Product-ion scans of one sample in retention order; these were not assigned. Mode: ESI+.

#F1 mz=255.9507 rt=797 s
large: [130.9324 / 140.9192 / 158.9269]
medium: [96.9430 / 102.9352 / 112.9299 / 112.9892 / 114.9353 / 115.0079 / 132.9016 / 134.0985 / 136.9903 / 139.1066 / 147.0863 / 154.9663 / 160.8863 / 160.9216 / 169.0221 / 172.1074 / 176.9369 / 177.0167 / 185.0472 / 186.9227 / 188.9527 / 192.9847 / 193.0539 / 197.0845 / 199.9588 / 200.1615 / 201.0551 / 204.9371 / 214.9227 / 216.9553 / 222.9412 / 224.1345 / 236.9739]

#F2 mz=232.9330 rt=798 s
large: [96.9294 / 104.9522 / 110.0363 / 112.9236 / 118.9253 / 128.8568 / 128.9019 / 129.8936 / 139.8847 / 140.9187 / 143.0306 / 143.9246 / 151.0055 / 158.0313 / 158.9270 / 170.9345 / 171.0334 / 175.0758 / 176.9395 / 186.9201 / 203.0071 / 216.9348 / 218.8915]
medium: [101.8738 / 127.8849 / 130.9289 / 159.9360 / 166.1262 / 192.9903 / 194.9501 / 197.0901 / 223.9469]
small: [125.9811]

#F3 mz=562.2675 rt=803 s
large: [133.0887 / 147.1202 / 164.9202 / 193.0761 / 207.0940 / 210.1238 / 221.1559 / 271.9366 / 285.1696 / 288.1585 / 288.9260 / 289.0376 / 338.1965 / 372.9155 / 406.8700 / 412.8697 / 434.1045 / 447.7619 / 455.2600 / 459.7769 / 460.4343 / 462.0415 / 463.2872 / 471.9379 / 475.2469 / 476.3062 / 478.9683 / 489.8668 / 495.2734 / 503.7874 / 508.2735 / 514.8683 / 515.7583 / 516.7894 / 517.2329 / 518.4965]

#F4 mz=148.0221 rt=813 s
large: [105.0456 / 105.9515 / 107.0503 / 107.0730 / 116.9281 / 119.0576 / 120.0870 / 131.0596 / 133.0770 / 135.1028]

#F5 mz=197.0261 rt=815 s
large: [116.9302 / 120.9534 / 138.9542 / 140.9573 / 142.9589 / 156.9675 / 158.9633 / 174.9794 / 175.0834 / 178.9308 / 192.9955]
medium: [80.0568 / 121.9480 / 138.0777 / 174.9202 / 176.9688 / 180.9197]

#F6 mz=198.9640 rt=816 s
large: [106.9907 / 111.9695 / 116.9769 / 120.9493 / 121.0289 / 125.0000 / 128.9538 / 133.9781 / 138.9646 / 139.9693 / 140.9584 / 141.9542 / 146.9559 / 150.9589 / 156.9636 / 159.9686 / 176.9757]
medium: [101.9481 / 106.9454 / 114.9502 / 116.9239 / 122.9413 / 134.9409 / 139.9528 / 140.9151 / 141.9945 / 158.9735 / 162.9756 / 169.0737 / 174.9746]
small: [137.8744]

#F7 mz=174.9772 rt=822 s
large: [94.9000 / 106.9637 / 120.9490 / 128.0647 / 131.0026 / 136.9760 / 137.0249 / 138.9527 / 139.0077 / 139.9502 / 144.0770 / 152.9509 / 154.1247 / 156.9588 / 157.9584]
medium: [124.0049 / 141.0708]

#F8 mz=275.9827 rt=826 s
large: [111.9803 / 115.9641 / 120.9591 / 136.9239 / 136.9788 / 149.9071 / 159.9261 / 163.9581 / 164.9280 / 165.9058 / 167.9140 / 183.0035 / 183.9125 / 185.9368 / 190.1586 / 194.9169 / 195.9121 / 197.9518 / 198.9301 / 199.9281 / 200.9142 / 201.9396 / 213.9219 / 216.9432 / 217.9387 / 220.8336 / 222.9890 / 234.9075 / 234.9528 / 235.9513 / 236.9281 / 246.9298]
medium: [132.9097 / 168.9239 / 202.1178 / 232.9501]

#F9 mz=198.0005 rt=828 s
large: [106.9907 / 116.9433 / 120.9539 / 138.9512 / 138.9662 / 156.9626 / 157.9654 / 174.9761 / 193.0234]
medium: [109.1008 / 116.9777 / 122.9370 / 134.9387 / 140.9578 / 150.9198 / 151.0617 / 175.9668 / 176.9790 / 178.9257]
small: [138.9258 / 158.8228]

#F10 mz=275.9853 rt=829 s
large: [160.9088 / 174.9254 / 198.9315]
medium: [112.9445 / 115.9659 / 125.9697 / 134.9385 / 135.9415 / 139.0735 / 152.9509 / 160.1271 / 164.9224 / 165.9028 / 178.9228 / 181.9169 / 182.9061 / 195.9081 / 196.9221 / 199.9281 / 201.9192 / 212.9544 / 216.9444 / 234.9476 / 241.0071 / 245.8544 / 252.9673 / 254.9083 / 254.9655 / 261.8472]
small: [177.9179 / 193.9090 / 220.9099]

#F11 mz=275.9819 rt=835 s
large: [109.1362 / 146.9221 / 152.9462 / 158.9056 / 158.9256 / 162.0014 / 165.9016 / 167.9126 / 168.9236 / 173.9320 / 179.9174 / 181.0297 / 198.9372 / 201.9264 / 212.9293 / 213.9403 / 216.9445 / 218.8796 / 226.9500 / 234.9465 / 235.9393 / 237.0840 / 240.9981 / 252.9581 / 254.9054 / 256.8857 / 257.9714]
medium: [95.9072 / 177.8995]
small: [148.8074 / 256.9846]

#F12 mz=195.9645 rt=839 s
large: [85.9455 / 106.9414 / 112.9638 / 116.9745 / 118.9307 / 138.9602 / 140.9460 / 156.9622 / 172.9336 / 174.9765 / 179.0590]
medium: [105.0766 / 116.9369 / 129.9503 / 137.9751 / 139.1465 / 153.9720 / 157.9638]

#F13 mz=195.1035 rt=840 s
large: [131.9522 / 138.9537 / 174.9865]
medium: [112.0033 / 118.9209 / 120.9524 / 134.9447 / 153.0053 / 156.9634 / 176.9743 / 179.0615]
small: [157.8961]

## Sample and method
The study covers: Acropora, Porites
Instrument: maXis
Study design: Coral holobionts on remote reef islands were sampled along transects across the interface with competing algae or other corals. Samples A to E run from coral, through the interaction zone, into the competitor. The study tests how self versus non-self interactions change the coral metabolome.
Preparation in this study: Tissue discs extracted in 70% methanol/30% water; Bruker maXis qTOF, water-acetonitrile gradient with 0.1% formic acid, 0.5 ml/min, positive mode data-dependent MS/MS.
Sample: setting: Flint island; method: maXis qTOF positive mode; extract: 70% methanol; material: coral or algae tissue disc; transect sample: A
Dataset: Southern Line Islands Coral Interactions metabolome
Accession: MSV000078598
